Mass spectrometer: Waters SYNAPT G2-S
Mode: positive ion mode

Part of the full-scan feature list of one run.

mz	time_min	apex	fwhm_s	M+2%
521.271	19.80	7.1e2	39	-
372.365	19.80	6.4e2	40	-
367.231	19.80	6.3e2	18	-
322.190	19.88	1.2e3	17	-
372.369	19.88	6.4e2	32	-
449.262	19.88	6.1e2	28	-
254.247	19.88	5.9e2	39	-
313.184	19.91	1.2e3	18	-
307.728	19.91	9.0e2	19	-
171.114	19.91	7.6e2	19	-
398.751	19.94	9.9e2	33	-
329.731	19.97	7.7e2	37	-
438.296	19.97	6.7e2	52	-
361.176	19.97	6.6e2	15	-
199.148	19.99	1.3e3	21	-
489.266	19.99	9.7e2	9	-
344.226	20.00	8.3e2	20	-
189.481	20.00	5.7e2	40	-
385.246	20.00	5.6e2	9	-
512.417	20.01	1.2e3	8	-
713.064	20.01	8.2e2	57	-
445.237	20.01	8.0e2	17	-
634.319	20.01	7.7e2	65	-
245.643	20.01	6.5e2	74	-
445.257	20.01	6.1e2	49	-
323.197	20.05	9.6e2	35	-
464.248	20.05	8.1e2	47	-
391.053	20.05	6.4e2	68	-
529.304	20.05	6.4e2	20	-
307.719	20.07	1.1e3	12	-
266.138	20.07	7.6e2	35	-
296.295	20.08	1.3e3	10	-
315.739	20.08	6.7e2	9	-
718.337	20.08	5.6e2	25	-
351.227	20.12	1.0e3	30	-
490.259	20.12	5.9e2	31	-
376.735	20.15	1.0e3	33	-
363.251	20.15	7.0e2	13	-
363.310	20.15	6.4e2	14	-
399.357	20.15	5.8e2	9	-
